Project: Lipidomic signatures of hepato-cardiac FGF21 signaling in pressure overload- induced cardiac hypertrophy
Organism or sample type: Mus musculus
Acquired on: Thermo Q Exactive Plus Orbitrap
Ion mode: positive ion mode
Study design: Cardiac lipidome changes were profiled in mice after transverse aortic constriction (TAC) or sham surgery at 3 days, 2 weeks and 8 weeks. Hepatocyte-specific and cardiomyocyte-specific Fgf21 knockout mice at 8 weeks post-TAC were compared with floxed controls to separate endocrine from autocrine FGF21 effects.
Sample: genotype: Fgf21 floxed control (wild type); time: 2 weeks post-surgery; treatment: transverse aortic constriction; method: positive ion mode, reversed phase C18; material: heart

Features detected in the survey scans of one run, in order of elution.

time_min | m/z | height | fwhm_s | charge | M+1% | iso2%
8.73 | 171.185 | 7.2e5 | 36 | - | - | -
8.73 | 239.148 | 1.9e5 | 16 | - | - | -
8.73 | 199.180 | 1.9e5 | 37 | - | - | -
8.73 | 832.584 | 1.6e5 | 14 | - | - | -
8.73 | 170.173 | 1.3e5 | 25 | - | - | -
8.73 | 185.983 | 1.3e5 | 8 | - | - | -
8.73 | 424.362 | 1.3e5 | 17 | - | - | -
8.73 | 468.389 | 1.2e5 | 8 | - | - | -
8.75 | 840.574 | 1.3e6 | 21 | - | - | -
8.75 | 167.154 | 1.0e6 | 7 | - | - | -
8.75 | 1434.087 | 3.2e5 | 12 | 1 | 99 | 56
8.75 | 804.622 | 2.5e5 | 4 | - | - | -
8.75 | 210.196 | 1.4e5 | 23 | - | - | -
8.75 | 767.539 | 1.3e5 | 4 | - | - | -
8.75 | 211.132 | 9.1e4 | 10 | - | - | -
8.75 | 297.242 | 8.1e4 | 8 | - | - | -
8.76 | 759.614 | 4.1e5 | 6 | - | - | -
8.76 | 798.539 | 3.4e5 | 17 | - | - | -
8.76 | 848.612 | 3.4e5 | 19 | - | - | -
8.76 | 1491.181 | 3.0e5 | 7 | - | - | -
8.76 | 195.122 | 2.2e5 | 15 | - | - | -
8.76 | 242.284 | 1.5e5 | 8 | - | - | -
8.76 | 482.404 | 1.2e5 | 20 | - | - | -
8.76 | 226.180 | 1.2e5 | 12 | - | - | -
8.78 | 610.183 | 6.5e5 | 6 | 1 | 35 | -
8.78 | 199.075 | 2.2e5 | 17 | - | - | -
8.78 | 344.227 | 1.9e5 | 4 | - | - | -
8.78 | 559.507 | 1.8e5 | 8 | - | - | -
8.78 | 478.292 | 1.5e5 | 7 | - | - | -
8.78 | 840.554 | 1.5e5 | 7 | - | - | -
8.78 | 819.573 | 1.4e5 | 6 | - | - | -
8.78 | 199.192 | 1.2e5 | 10 | - | - | -
8.78 | 156.138 | 1.1e5 | 17 | - | - | -
8.78 | 152.107 | 1.1e5 | 16 | - | - | -
8.78 | 186.973 | 1.1e5 | 7 | - | - | -
8.78 | 199.209 | 9.6e4 | 9 | - | - | -
8.79 | 730.574 | 2.4e5 | 10 | - | - | -
8.79 | 820.643 | 1.8e5 | 9 | - | - | -
8.79 | 1457.138 | 1.6e5 | 6 | - | - | -
8.79 | 1400.046 | 1.6e5 | 4 | - | - | -
8.79 | 460.281 | 1.3e5 | 11 | - | - | -
8.79 | 388.253 | 1.0e5 | 27 | - | - | -
8.81 | 822.600 | 1.8e6 | 15 | 1 | 65 | 13
8.81 | 167.154 | 8.5e5 | 27 | - | - | -
8.81 | 759.893 | 3.2e5 | 19 | - | - | -
8.81 | 836.543 | 2.7e5 | 14 | - | - | -
8.81 | 771.572 | 2.7e5 | 12 | - | - | -
8.81 | 1492.184 | 2.5e5 | 11 | 1 | 60 | -
8.81 | 789.041 | 2.3e5 | 10 | - | - | -
8.81 | 745.558 | 2.2e5 | 16 | - | - | -
8.81 | 1169.334 | 2.1e5 | 11 | 2 | 89 | -
8.81 | 175.123 | 1.2e5 | 12 | - | - | -
8.81 | 238.227 | 1.2e5 | 25 | - | - | -
8.82 | 706.575 | 8.4e5 | 17 | 1 | 55 | -
8.82 | 563.056 | 4.1e5 | 10 | 3 | 103 | -
8.82 | 1464.116 | 1.8e5 | 6 | - | - | -
8.82 | 180.138 | 1.2e5 | 19 | - | - | -
8.82 | 199.073 | 1.1e5 | 10 | - | - | -
8.82 | 190.019 | 9.4e4 | 11 | - | - | -
8.85 | 190.270 | 9.4e5 | 13 | - | - | -
8.85 | 190.268 | 4.4e5 | 13 | - | - | -
8.85 | 865.577 | 3.2e5 | 21 | - | - | -
8.85 | 844.078 | 3.0e5 | 13 | 2 | 110 | -
8.85 | 746.599 | 2.3e5 | 13 | - | - | -
8.85 | 526.431 | 1.4e5 | 20 | - | - | -
8.85 | 572.436 | 1.2e5 | 22 | - | - | -
8.88 | 780.586 | 8.4e5 | 12 | 1 | 47 | -
8.88 | 1490.112 | 3.9e5 | 11 | 1 | 90 | 40
8.88 | 761.270 | 3.6e5 | 15 | 1 | 50 | -
8.88 | 789.544 | 2.8e5 | 13 | - | - | -
8.88 | 484.383 | 2.0e5 | 16 | - | - | -
8.88 | 1168.831 | 2.0e5 | 10 | - | - | -
8.88 | 799.541 | 2.0e5 | 13 | - | - | -
8.88 | 419.315 | 1.6e5 | 29 | - | - | -
8.88 | 228.232 | 1.6e5 | 28 | - | - | -
8.88 | 717.524 | 1.5e5 | 13 | - | - | -
8.88 | 313.273 | 1.2e5 | 18 | - | - | -
8.88 | 190.521 | 1.2e5 | 11 | - | - | -
8.91 | 819.640 | 4.8e5 | 21 | - | - | -
8.91 | 886.630 | 2.8e5 | 11 | - | - | -
8.91 | 760.810 | 2.5e5 | 10 | - | - | -
8.91 | 861.703 | 2.3e5 | 11 | - | - | -
8.92 | 820.584 | 1.6e6 | 12 | 1 | 55 | -
8.92 | 520.508 | 1.6e6 | 10 | 1 | 42 | -
8.92 | 171.149 | 5.3e5 | 28 | - | - | -
8.92 | 804.622 | 1.9e5 | 14 | - | - | -
8.92 | 514.534 | 1.9e5 | 23 | - | - | -
8.92 | 486.502 | 1.4e5 | 25 | - | - | -
8.92 | 222.148 | 9.4e4 | 21 | - | - | -
8.94 | 1486.117 | 5.7e5 | 10 | 1 | 87 | 42
8.94 | 153.138 | 1.4e5 | 15 | - | - | -
8.94 | 362.368 | 1.2e5 | 21 | - | - | -
8.96 | 818.638 | 9.1e5 | 20 | - | - | -
8.96 | 754.567 | 5.8e5 | 12 | - | - | -
8.96 | 863.635 | 5.1e5 | 15 | - | - | -
8.96 | 864.574 | 4.6e5 | 18 | - | - | -
8.96 | 194.079 | 2.3e5 | 9 | - | - | -
8.96 | 279.158 | 1.9e5 | 30 | - | - | -
8.96 | 438.378 | 1.6e5 | 30 | - | - | -
8.99 | 750.560 | 6.1e5 | 12 | - | - | -
8.99 | 756.592 | 3.7e5 | 10 | - | - | -
8.99 | 785.642 | 2.2e5 | 12 | - | - | -
8.99 | 194.201 | 1.4e5 | 5 | - | - | -
8.99 | 440.357 | 1.2e5 | 6 | - | - | -
9.01 | 820.619 | 1.7e6 | 11 | 1 | 53 | 22
9.01 | 651.488 | 4.6e5 | 14 | - | - | -
9.01 | 150.127 | 2.9e5 | 8 | - | - | -
9.01 | 354.284 | 2.8e5 | 36 | - | - | -
9.03 | 732.589 | 6.5e5 | 16 | 1 | 57 | -
9.03 | 756.555 | 5.2e5 | 13 | - | - | -
9.03 | 808.584 | 5.0e5 | 11 | - | - | -
9.03 | 811.358 | 3.4e5 | 16 | - | - | -
9.03 | 194.080 | 2.6e5 | 10 | - | - | -
9.03 | 196.248 | 2.5e5 | 10 | - | - | -
9.03 | 765.577 | 2.4e5 | 10 | - | - | -
9.03 | 163.075 | 2.4e5 | 20 | - | - | -
9.03 | 196.246 | 1.8e5 | 9 | - | - | -
9.03 | 196.379 | 1.5e5 | 8 | - | - | -
9.06 | 778.576 | 1.0e6 | 16 | - | - | -
9.06 | 652.515 | 8.8e5 | 16 | 1 | 40 | -
9.09 | 651.514 | 9.5e5 | 6 | - | - | -
9.09 | 814.532 | 7.4e5 | 27 | 1 | 77 | -
9.09 | 202.774 | 5.9e5 | 9 | - | - | -
9.09 | 200.499 | 4.8e5 | 10 | - | - | -
9.09 | 893.652 | 3.9e5 | 13 | - | - | -
9.09 | 788.558 | 3.9e5 | 9 | - | - | -
9.09 | 202.772 | 3.7e5 | 13 | - | - | -
9.09 | 200.623 | 2.3e5 | 11 | - | - | -
9.11 | 200.375 | 1.1e6 | 13 | - | - | -
9.11 | 868.652 | 1.0e6 | 23 | 1 | 63 | 22
9.11 | 200.498 | 6.6e5 | 13 | - | - | -
9.11 | 200.372 | 6.4e5 | 13 | - | - | -
9.11 | 200.502 | 5.1e5 | 13 | - | - | -
9.11 | 810.849 | 4.0e5 | 11 | - | - | -
9.11 | 200.495 | 3.5e5 | 14 | - | - | -
9.11 | 652.490 | 2.9e5 | 16 | - | - | -
9.11 | 790.576 | 2.5e5 | 10 | - | - | -
9.11 | 880.639 | 2.2e5 | 13 | - | - | -
9.11 | 703.574 | 2.0e5 | 11 | - | - | -
9.12 | 893.672 | 1.8e6 | 14 | 1 | 58 | 20
9.12 | 880.661 | 1.7e6 | 14 | 1 | 28 | -
9.12 | 652.501 | 4.2e5 | 15 | - | - | -
9.12 | 791.824 | 3.4e5 | 12 | - | - | -
9.12 | 809.844 | 3.3e5 | 10 | - | - | -
9.12 | 200.625 | 2.4e5 | 12 | - | - | -
9.12 | 200.618 | 1.2e5 | 9 | - | - | -
9.14 | 198.263 | 4.8e5 | 12 | - | - | -
9.14 | 198.261 | 2.9e5 | 11 | - | - | -
9.14 | 894.656 | 1.8e5 | 7 | - | - | -
9.16 | 653.504 | 3.6e5 | 7 | - | - | -
9.16 | 793.287 | 3.3e5 | 13 | - | - | -
9.17 | 779.579 | 6.7e5 | 16 | - | - | -
9.17 | 907.689 | 4.7e5 | 13 | - | - | -
9.17 | 879.635 | 3.9e5 | 17 | - | - | -
9.17 | 197.391 | 1.8e5 | 4 | - | - | -
9.18 | 759.628 | 1.8e6 | 11 | - | - | -
9.18 | 203.534 | 2.1e5 | 6 | - | - | -
9.18 | 199.615 | 1.2e5 | 11 | - | - | -
9.20 | 846.634 | 7.4e5 | 9 | 1 | 68 | -
9.20 | 579.534 | 3.0e5 | 8 | - | - | -
9.20 | 737.578 | 2.6e5 | 10 | - | - | -
9.20 | 341.304 | 2.1e5 | 18 | - | - | -
9.20 | 205.862 | 1.7e5 | 6 | - | - | -
9.20 | 203.532 | 1.5e5 | 8 | - | - | -
9.22 | 651.519 | 4.5e5 | 5 | - | - | -
9.22 | 686.572 | 3.7e5 | 23 | - | - | -
9.22 | 701.531 | 2.9e5 | 10 | - | - | -
9.25 | 702.543 | 6.9e5 | 10 | 1 | 60 | -
9.25 | 748.727 | 4.4e5 | 9 | 1 | 59 | -
9.25 | 773.588 | 2.2e5 | 14 | - | - | -
9.28 | 776.560 | 1.4e6 | 11 | 1 | 75 | 18
9.28 | 738.543 | 1.0e6 | 11 | 1 | 48 | 18
9.28 | 746.569 | 3.0e5 | 18 | - | - | -
9.28 | 747.720 | 2.2e5 | 7 | - | - | -
9.28 | 1484.065 | 1.9e5 | 10 | 1 | 102 | -
9.28 | 825.619 | 1.4e5 | 10 | - | - | -
9.28 | 208.133 | 1.2e5 | 11 | - | - | -
9.28 | 228.195 | 1.0e5 | 12 | - | - | -
9.31 | 169.170 | 9.6e5 | 12 | - | - | -
9.31 | 858.597 | 9.5e5 | 10 | 1 | 51 | -
9.31 | 171.185 | 7.5e5 | 10 | - | - | -
9.31 | 833.586 | 3.7e5 | 15 | - | - | -
9.31 | 795.594 | 3.4e5 | 9 | - | - | -
9.31 | 832.563 | 2.5e5 | 9 | 1 | 68 | -
9.31 | 184.180 | 2.1e5 | 13 | - | - | -
9.31 | 708.556 | 1.7e5 | 9 | - | - | -
9.31 | 638.655 | 1.7e5 | 9 | - | - | -
9.31 | 168.102 | 1.3e5 | 13 | - | - | -
9.31 | 874.570 | 1.2e5 | 6 | - | - | -
9.31 | 551.503 | 1.0e5 | 9 | - | - | -
9.31 | 267.158 | 6.9e4 | 10 | - | - | -
9.34 | 658.540 | 4.7e5 | 12 | 1 | 56 | -
9.34 | 821.588 | 4.3e5 | 8 | - | - | -
9.34 | 546.524 | 3.5e5 | 10 | 1 | 58 | -
9.34 | 862.611 | 2.0e5 | 12 | - | - | -
9.34 | 856.581 | 1.8e5 | 7 | - | - | -
9.34 | 486.502 | 1.5e5 | 15 | - | - | -
9.34 | 586.523 | 1.5e5 | 8 | - | - | -
9.34 | 831.572 | 1.0e5 | 9 | - | - | -
9.34 | 404.264 | 8.7e4 | 7 | - | - | -
9.34 | 362.216 | 8.3e4 | 9 | - | - | -
9.34 | 374.253 | 7.5e4 | 12 | - | - | -
9.37 | 167.154 | 9.8e5 | 12 | - | - | -
9.37 | 756.591 | 6.8e5 | 10 | 1 | 37 | -
9.37 | 564.534 | 6.3e5 | 10 | 1 | 40 | -
9.37 | 747.573 | 1.3e5 | 10 | - | - | -
9.37 | 432.279 | 9.1e4 | 9 | - | - | -
9.38 | 745.622 | 8.7e5 | 13 | 1 | 48 | 16
9.38 | 764.559 | 8.3e5 | 9 | 1 | 43 | -
9.38 | 171.185 | 7.0e5 | 17 | - | - | -
9.38 | 832.582 | 6.5e5 | 17 | - | - | -
9.38 | 304.299 | 4.4e5 | 26 | - | - | -
9.38 | 782.607 | 3.1e5 | 11 | 1 | 49 | -
9.38 | 624.640 | 1.7e5 | 12 | 1 | 52 | -
9.38 | 791.544 | 1.5e5 | 7 | - | - | -
9.38 | 596.609 | 7.1e4 | 6 | - | - | -
9.40 | 224.128 | 1.1e6 | 38 | - | - | -
9.40 | 849.600 | 4.1e5 | 16 | - | - | -
9.40 | 772.525 | 1.4e5 | 7 | - | - | -
9.40 | 337.273 | 9.5e4 | 9 | - | - | -
9.40 | 512.415 | 8.6e4 | 12 | - | - | -
9.40 | 297.242 | 7.9e4 | 9 | - | - | -
9.40 | 360.237 | 7.2e4 | 8 | - | - | -
9.42 | 728.560 | 7.5e5 | 11 | 1 | 45 | -
9.42 | 608.524 | 3.7e5 | 9 | 1 | 40 | -
9.42 | 313.273 | 1.2e5 | 26 | - | - | -
9.42 | 424.362 | 9.8e4 | 13 | - | - | -
9.42 | 639.658 | 7.0e4 | 4 | - | - | -
9.43 | 770.561 | 3.0e5 | 13 | - | - | -
9.43 | 846.659 | 1.4e5 | 5 | - | - | -
9.43 | 318.315 | 7.6e4 | 8 | - | - | -
9.44 | 808.620 | 2.8e5 | 14 | - | - | -
9.44 | 728.604 | 2.1e5 | 11 | - | - | -
9.46 | 195.122 | 1.6e5 | 10 | - | - | -
9.46 | 161.107 | 1.5e5 | 7 | - | - | -
9.46 | 540.447 | 9.5e4 | 11 | - | - | -
9.46 | 318.190 | 8.9e4 | 16 | - | - | -
9.47 | 1208.857 | 2.7e5 | 12 | - | - | -
9.47 | 150.128 | 2.0e5 | 252 | - | - | -
9.47 | 815.059 | 1.9e5 | 6 | - | - | -
9.47 | 170.096 | 7.9e4 | 14 | - | - | -
9.47 | 200.589 | 7.8e4 | 7 | - | - | -
9.47 | 227.211 | 6.8e4 | 16 | - | - | -
9.49 | 840.586 | 1.9e5 | 7 | - | - | -
9.49 | 1202.382 | 1.8e5 | 13 | - | - | -
9.49 | 756.593 | 1.8e5 | 8 | - | - | -
9.49 | 1190.886 | 1.4e5 | 12 | 2 | 113 | -
9.49 | 226.120 | 1.3e5 | 12 | - | - | -
9.49 | 327.007 | 1.2e5 | 31 | - | - | -
9.49 | 173.201 | 1.2e5 | 221 | - | - | -
9.49 | 412.777 | 1.1e5 | 11 | - | - | -
9.49 | 226.158 | 7.7e4 | 10 | - | - | -
9.51 | 780.555 | 1.1e6 | 11 | 1 | 38 | -
9.51 | 196.774 | 8.6e5 | 10 | - | - | -
9.51 | 196.771 | 4.0e5 | 10 | - | - | -
9.51 | 785.874 | 2.9e5 | 11 | 1 | 58 | -
9.51 | 769.593 | 1.3e5 | 21 | - | - | -
9.51 | 903.676 | 1.2e5 | 11 | - | - | -
9.51 | 196.523 | 1.0e5 | 8 | - | - | -
9.51 | 197.025 | 8.3e4 | 8 | - | - | -
9.51 | 182.165 | 7.0e4 | 14 | - | - | -
9.53 | 577.518 | 3.7e5 | 18 | 1 | 47 | -
9.53 | 802.570 | 3.6e5 | 10 | 1 | 55 | -
9.53 | 844.621 | 3.5e5 | 9 | 1 | 62 | -
9.53 | 787.325 | 3.0e5 | 13 | - | - | -
9.53 | 786.836 | 2.9e5 | 7 | - | - | -
9.53 | 825.557 | 2.5e5 | 21 | - | - | -
9.53 | 607.375 | 2.3e5 | 13 | - | - | -
9.53 | 815.558 | 2.1e5 | 12 | - | - | -
9.53 | 688.526 | 2.1e5 | 9 | - | - | -
9.53 | 806.074 | 1.1e5 | 13 | - | - | -
9.54 | 684.556 | 7.7e5 | 10 | 1 | 62 | -
9.54 | 756.555 | 4.5e5 | 12 | 1 | 67 | -
9.54 | 1207.854 | 2.8e5 | 11 | 2 | 93 | -
9.54 | 786.348 | 2.3e5 | 15 | - | - | -
9.54 | 1201.879 | 1.9e5 | 8 | - | - | -
9.54 | 1209.360 | 1.7e5 | 10 | - | - | -
9.54 | 495.229 | 1.6e5 | 8 | - | - | -
9.54 | 1450.048 | 1.4e5 | 8 | - | - | -
9.54 | 889.526 | 1.3e5 | 10 | - | - | -
9.54 | 551.303 | 1.1e5 | 10 | - | - | -
9.54 | 227.127 | 1.1e5 | 23 | - | - | -
9.54 | 192.064 | 9.8e4 | 6 | - | - | -
9.54 | 214.227 | 8.4e4 | 25 | - | - | -
9.58 | 1342.924 | 9.4e5 | 8 | 1 | 103 | 54
9.58 | 778.554 | 9.1e5 | 10 | 1 | 65 | -
9.58 | 694.495 | 4.3e5 | 10 | 1 | 55 | -
9.58 | 685.434 | 3.0e5 | 8 | 1 | 41 | -
9.58 | 723.513 | 2.4e5 | 8 | - | - | -
9.58 | 816.573 | 1.8e5 | 20 | - | - | -
9.58 | 1325.898 | 1.8e5 | 6 | - | - | -
9.58 | 251.046 | 1.5e5 | 12 | - | - | -
9.58 | 233.036 | 1.2e5 | 8 | - | - | -
9.58 | 328.196 | 1.1e5 | 39 | - | - | -
9.58 | 374.341 | 9.3e4 | 13 | - | - | -
9.58 | 180.274 | 7.8e4 | 7 | - | - | -
9.60 | 844.652 | 1.3e6 | 25 | 1 | 38 | -
9.60 | 721.506 | 1.0e6 | 9 | - | - | -
9.60 | 707.491 | 9.9e5 | 9 | - | - | -
9.60 | 167.154 | 9.6e5 | 8 | - | - | -
9.60 | 327.077 | 4.2e5 | 8 | - | - | -
9.60 | 824.556 | 3.8e5 | 18 | - | - | -
9.60 | 607.390 | 2.5e5 | 13 | - | - | -
9.60 | 152.062 | 2.0e5 | 7 | - | - | -
9.60 | 740.521 | 1.9e5 | 15 | - | - | -
9.60 | 1370.956 | 1.8e5 | 8 | - | - | -
9.60 | 394.352 | 8.9e4 | 12 | - | - | -
9.60 | 355.283 | 7.6e4 | 9 | - | - | -
9.63 | 195.122 | 1.7e5 | 15 | - | - | -
9.63 | 175.123 | 1.3e5 | 64 | - | - | -
9.63 | 833.586 | 9.7e4 | 7 | - | - | -
9.65 | 169.170 | 1.2e6 | 12 | - | - | -
9.65 | 269.210 | 8.0e4 | 13 | - | - | -
9.67 | 830.635 | 2.7e5 | 22 | 1 | 45 | -
9.67 | 628.783 | 1.7e5 | 11 | - | - | -
9.67 | 512.415 | 8.9e4 | 6 | - | - | -
9.67 | 513.842 | 8.3e4 | 7 | - | - | -
9.69 | 167.154 | 9.5e5 | 4 | - | - | -
9.69 | 171.185 | 8.3e5 | 7 | - | - | -
9.70 | 171.149 | 5.6e5 | 9 | - | - | -
9.70 | 1486.081 | 4.0e5 | 8 | 1 | 97 | 53
9.70 | 871.600 | 2.0e5 | 7 | - | - | -
9.70 | 844.636 | 1.6e5 | 19 | - | - | -
9.70 | 418.279 | 8.1e4 | 8 | - | - | -
9.70 | 360.237 | 7.7e4 | 5 | - | - | -
9.73 | 749.531 | 1.7e5 | 45 | - | - | -
9.73 | 283.174 | 1.2e5 | 25 | - | - | -
9.74 | 537.535 | 6.8e5 | 52 | - | - | -
9.74 | 906.670 | 3.8e5 | 20 | - | - | -
9.74 | 194.374 | 2.3e5 | 11 | - | - | -
9.74 | 531.900 | 1.6e5 | 9 | 2 | 64 | -
9.74 | 194.497 | 1.5e5 | 11 | - | - | -
9.74 | 767.854 | 1.4e5 | 12 | - | - | -
9.74 | 194.372 | 1.2e5 | 14 | - | - | -
9.74 | 630.544 | 1.1e5 | 8 | - | - | -
9.74 | 402.284 | 8.7e4 | 8 | - | - | -
9.74 | 460.268 | 8.1e4 | 11 | - | - | -
9.74 | 151.111 | 7.3e4 | 6 | - | - | -
9.76 | 798.598 | 3.3e5 | 14 | 1 | 50 | -
9.76 | 714.544 | 3.0e5 | 11 | - | - | -
9.76 | 776.616 | 3.0e5 | 8 | - | - | -
9.76 | 628.506 | 2.6e5 | 10 | 1 | 30 | -
9.76 | 783.635 | 2.3e5 | 14 | - | - | -
9.76 | 631.566 | 2.2e5 | 14 | 1 | 52 | -
9.76 | 341.304 | 1.5e5 | 21 | - | - | -
9.76 | 238.227 | 1.4e5 | 65 | - | - | -
9.76 | 629.504 | 1.4e5 | 11 | - | - | -
9.76 | 768.313 | 1.0e5 | 8 | - | - | -
9.76 | 194.495 | 9.4e4 | 9 | - | - | -
9.76 | 226.120 | 8.6e4 | 10 | - | - | -
9.79 | 869.673 | 1.3e6 | 12 | 1 | 50 | 11
9.79 | 834.584 | 1.3e6 | 9 | 1 | 62 | -
9.79 | 167.154 | 1.1e6 | 8 | - | - | -
9.79 | 759.574 | 9.8e5 | 62 | - | - | -
9.79 | 784.584 | 7.3e5 | 15 | 1 | 58 | -
9.79 | 874.632 | 2.7e5 | 14 | - | - | -
9.79 | 793.591 | 2.5e5 | 21 | - | - | -
9.79 | 703.575 | 2.0e5 | 15 | - | - | -
9.79 | 869.652 | 1.8e5 | 11 | - | - | -
9.79 | 789.545 | 1.4e5 | 12 | - | - | -
9.79 | 192.261 | 1.3e5 | 11 | - | - | -
9.79 | 201.773 | 9.7e4 | 8 | - | - | -
9.79 | 194.501 | 9.5e4 | 11 | - | - | -
9.79 | 194.499 | 8.9e4 | 10 | - | - | -
9.79 | 330.263 | 7.8e4 | 34 | - | - | -
9.79 | 392.287 | 7.2e4 | 25 | - | - | -
9.79 | 327.252 | 6.8e4 | 17 | - | - | -
9.80 | 855.657 | 1.7e6 | 13 | 1 | 62 | 19
9.80 | 764.560 | 1.7e6 | 12 | 1 | 44 | 8
9.80 | 852.628 | 4.9e5 | 12 | - | - | -
9.80 | 731.606 | 3.5e5 | 16 | 1 | 39 | -
9.80 | 1486.120 | 3.5e5 | 11 | 1 | 104 | 43
9.80 | 790.574 | 3.4e5 | 21 | 1 | 54 | -
9.80 | 750.544 | 2.8e5 | 9 | 1 | 53 | -
9.80 | 875.634 | 2.7e5 | 12 | - | - | -
9.80 | 538.538 | 2.5e5 | 27 | - | - | -
9.80 | 855.639 | 2.2e5 | 12 | 1 | 63 | -
9.80 | 192.263 | 2.2e5 | 7 | - | - | -
9.80 | 806.509 | 2.0e5 | 12 | - | - | -
9.80 | 883.687 | 1.4e5 | 7 | - | - | -
9.80 | 756.553 | 1.1e5 | 21 | - | - | -
9.80 | 638.609 | 9.2e4 | 9 | - | - | -
9.80 | 556.442 | 7.9e4 | 126 | - | - | -
9.80 | 355.283 | 7.2e4 | 82 | - | - | -
9.82 | 771.619 | 5.9e5 | 7 | 1 | 47 | -
9.82 | 163.075 | 2.3e5 | 264 | - | - | -
9.82 | 892.652 | 1.8e5 | 27 | - | - | -
9.82 | 639.659 | 1.2e5 | 32 | - | - | -
9.82 | 737.578 | 1.1e5 | 21 | - | - | -
9.82 | 416.300 | 7.0e4 | 28 | - | - | -
9.84 | 907.671 | 3.1e5 | 19 | - | - | -
9.84 | 1283.817 | 1.4e5 | 5 | - | - | -
9.84 | 831.572 | 1.3e5 | 24 | - | - | -
9.84 | 614.484 | 7.8e4 | 40 | - | - | -
9.84 | 416.373 | 7.4e4 | 33 | - | - | -
9.84 | 234.097 | 7.0e4 | 20 | - | - | -
9.86 | 758.606 | 4.9e5 | 17 | 1 | 48 | -
9.86 | 792.587 | 4.2e5 | 20 | - | - | -
9.86 | 628.516 | 1.6e5 | 10 | - | - | -
9.86 | 846.659 | 1.1e5 | 17 | - | - | -
